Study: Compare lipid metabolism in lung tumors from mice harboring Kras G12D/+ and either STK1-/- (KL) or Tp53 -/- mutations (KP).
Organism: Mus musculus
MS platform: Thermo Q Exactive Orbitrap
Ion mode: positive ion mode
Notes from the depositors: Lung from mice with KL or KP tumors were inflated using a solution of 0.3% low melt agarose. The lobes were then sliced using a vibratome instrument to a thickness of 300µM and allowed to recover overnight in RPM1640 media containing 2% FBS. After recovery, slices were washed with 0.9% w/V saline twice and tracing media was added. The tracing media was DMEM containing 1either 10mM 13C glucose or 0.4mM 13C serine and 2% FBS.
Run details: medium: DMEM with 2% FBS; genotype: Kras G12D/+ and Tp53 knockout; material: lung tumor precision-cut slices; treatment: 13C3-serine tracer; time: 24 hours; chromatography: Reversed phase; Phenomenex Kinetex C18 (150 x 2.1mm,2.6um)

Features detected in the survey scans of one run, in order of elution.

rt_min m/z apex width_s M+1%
10.85 670.561 5.4e5 42 -
10.86 882.569 2.5e6 11 46
10.86 829.538 1.1e6 10 -
10.86 1518.023 1.0e6 4 101
10.86 799.566 9.2e5 7 -
10.86 1656.055 6.5e5 5 122
10.86 786.630 6.1e5 5 -
10.87 750.563 3.5e6 6 46
10.87 769.498 2.9e6 7 44
10.87 538.482 2.2e6 7 42
10.87 1527.046 2.2e6 4 90
10.87 809.542 1.7e6 5 45
10.87 1494.025 1.5e6 4 78
10.87 1608.054 1.1e6 5 89
10.87 792.516 1.0e6 5 59
10.87 584.487 8.5e5 6 41
10.87 1551.047 7.3e5 4 106
10.87 826.593 7.0e5 4 58
10.87 734.495 6.4e5 17 -
10.87 850.578 6.1e5 10 75
10.87 1542.023 5.6e5 4 110
10.87 1632.055 1.6e6 4 78
10.87 811.595 7.5e5 6 38
10.87 863.627 5.5e5 6 41
10.88 650.438 7.2e5 14 -
10.88 794.502 5.8e5 5 -
10.88 844.614 5.6e5 7 -
10.89 609.467 5.6e6 6 21
10.89 785.542 3.8e6 5 45
10.89 768.516 2.0e6 5 37
10.89 907.529 1.8e6 7 -
10.89 1244.783 1.3e6 7 74
10.89 1209.745 9.6e5 6 -
10.89 1746.085 7.2e5 6 106
10.89 801.610 6.0e5 5 -
10.90 761.543 2.1e6 4 42
10.90 744.516 1.4e6 5 44
10.90 809.516 1.2e6 14 58
10.90 910.578 5.7e5 5 56
10.90 840.574 5.3e5 4 -
10.91 862.624 1.2e6 6 -
10.92 1249.737 2.1e6 5 72
10.92 566.417 2.0e6 6 33
10.93 811.520 2.7e6 10 42
10.93 796.547 1.8e6 5 41
10.93 922.775 1.7e6 60 -
10.93 1024.676 1.2e6 5 52
10.93 713.647 9.2e5 21 -
10.93 1210.749 5.6e5 7 -
10.93 760.584 5.4e5 13 -
10.94 808.511 1.5e6 12 -
10.94 908.532 9.2e5 8 -
10.94 758.532 6.6e5 5 46
10.94 838.558 4.3e6 5 46
10.94 612.591 4.3e6 19 -
10.94 821.532 1.7e6 5 45
10.94 714.505 1.3e6 6 34
10.94 881.583 9.3e5 8 -
10.95 787.520 5.0e6 11 39
10.95 763.521 4.0e6 13 44
10.95 784.511 3.1e6 9 68
10.95 740.547 2.7e6 4 -
10.95 563.502 2.0e6 6 40
10.95 776.521 1.6e6 5 48
10.95 933.857 1.1e6 55 -
10.95 864.556 9.0e5 7 34
10.95 752.542 5.5e5 6 -
10.95 704.522 5.4e5 5 -
10.96 870.753 5.6e6 49 58
10.96 757.574 4.0e6 4 41
10.96 819.513 1.1e6 4 37
10.96 713.510 1.0e6 4 -
10.96 899.709 9.5e5 9 -
10.96 531.461 8.8e5 66 -
10.96 835.558 8.0e5 4 56
10.96 731.520 7.3e5 4 -
10.96 932.795 6.2e5 37 -
10.97 797.531 3.8e6 5 46
10.97 706.537 1.3e6 7 -
10.97 705.552 8.5e5 5 37
10.97 749.531 8.3e5 5 47
10.97 676.527 8.1e5 4 49
10.97 824.579 7.4e5 7 63
10.98 760.511 2.1e6 14 64
10.98 613.595 1.7e6 20 -
10.98 605.549 7.4e5 8 -
10.98 1040.672 7.4e5 4 59
10.98 794.531 7.2e5 5 -
10.98 885.997 6.3e5 5 82
10.99 690.505 2.2e6 11 48
10.99 811.557 1.2e6 5 46
10.99 835.577 9.2e5 5 45
10.99 719.568 7.0e5 8 -
10.99 1553.062 6.2e5 6 86
10.99 1451.030 6.0e5 5 105
10.99 818.492 5.3e5 5 -
11.00 886.579 2.5e6 9 43
11.00 637.518 2.1e6 5 52
11.00 897.547 1.1e6 5 53
11.00 786.558 7.3e5 6 -
11.01 651.534 3.8e6 6 46
11.01 928.589 3.4e6 7 56
11.01 1560.068 2.3e6 4 84
11.01 914.573 1.8e6 5 77
11.01 684.526 1.3e6 5 39
11.01 787.557 1.1e6 4 63
11.01 730.526 1.1e6 12 -
11.01 838.643 9.3e5 6 -
11.01 770.532 6.3e5 7 51
11.01 1458.036 4.2e6 4 96
11.01 1356.004 2.5e6 4 76
11.01 895.530 7.6e5 5 -
11.01 513.536 6.3e5 5 -
11.02 866.573 1.7e6 6 62
11.02 854.645 7.5e5 6 -
11.02 834.526 6.6e5 10 -
11.02 891.535 6.4e5 5 49
11.03 873.547 4.7e6 5 53
11.03 589.518 4.5e6 8 49
11.03 911.563 2.2e6 7 49
11.03 849.547 1.8e6 6 45
11.03 772.547 1.6e6 9 -
11.03 862.578 1.5e6 5 -
11.03 686.532 8.7e5 5 41
11.03 877.633 6.7e5 5 61
11.03 825.646 6.4e5 9 -
11.04 696.474 2.4e6 5 46
11.04 837.641 1.8e6 5 -
11.04 561.523 1.2e6 5 40
11.04 867.535 1.1e6 5 41
11.04 820.548 5.2e5 8 -
11.05 821.552 1.6e6 5 55
11.06 753.543 2.6e6 13 40
11.06 1081.698 1.5e6 5 58
11.06 811.530 1.1e6 12 -
11.06 1401.015 9.2e5 3 62
11.06 863.582 7.1e5 5 -
11.07 757.536 1.1e6 6 -
11.07 739.525 9.1e5 9 -
11.07 1503.047 5.8e5 4 103
11.08 745.498 1.8e6 5 56
11.08 649.400 1.4e6 5 -
11.08 1065.703 1.8e6 5 65
11.08 732.553 1.5e6 7 -
11.08 840.575 1.3e6 8 61
11.08 948.329 1.2e6 7 43
11.08 947.523 1.2e6 5 98
11.08 650.404 1.1e6 4 -
11.08 777.525 8.6e5 5 -
11.08 1237.813 8.1e5 4 67
11.08 773.551 8.0e5 8 -
11.08 572.430 7.2e5 8 -
11.08 555.516 5.2e5 5 -
11.09 709.608 1.9e6 5 -
11.09 805.537 1.6e6 5 -
11.09 823.546 1.1e6 5 49
11.09 635.538 6.1e5 6 49
11.10 793.548 2.2e6 5 -
11.10 802.537 1.2e6 10 57
11.10 536.276 9.7e5 4 33
11.10 1279.824 7.6e5 6 63
11.10 736.547 7.1e5 6 -
11.10 1015.722 6.7e5 6 68
11.10 1674.087 6.4e5 5 103
11.10 968.529 5.4e5 7 115
11.11 776.522 1.5e6 5 -
11.11 512.196 1.5e6 9 23
11.11 799.547 1.4e6 5 -
11.11 1032.727 1.1e6 4 -
11.11 895.568 8.7e5 4 55
11.11 733.557 6.6e5 10 -
11.12 960.531 3.5e6 5 115
11.12 816.573 3.5e6 4 38
11.12 723.539 2.4e6 5 52
11.12 1263.829 2.0e6 4 75
11.12 810.527 1.5e6 14 -
11.12 639.534 1.0e6 5 44
11.12 916.589 9.9e5 5 56
11.12 790.539 9.2e5 9 53
11.12 860.989 7.6e5 4 73
11.12 732.597 7.0e5 5 63
11.12 750.563 7.0e5 5 45
11.12 972.733 6.5e5 9 60
11.12 802.558 6.3e5 5 51
11.12 826.696 5.7e5 12 -
11.12 1006.667 5.6e5 4 -
11.13 1229.771 2.3e6 5 64
11.13 512.276 2.1e6 5 42
11.13 659.511 1.9e6 6 37
11.13 530.287 1.6e6 5 28
11.13 583.507 1.1e6 5 51
11.13 707.541 1.0e6 3 -
11.13 778.558 9.7e5 4 -
11.13 774.503 6.7e5 4 -
11.13 554.287 6.1e5 5 -
11.13 761.532 6.1e5 6 -
11.13 901.723 6.0e5 9 65
11.13 912.836 5.4e5 21 -
11.14 852.574 6.5e5 7 -
11.15 888.593 9.5e5 5 59
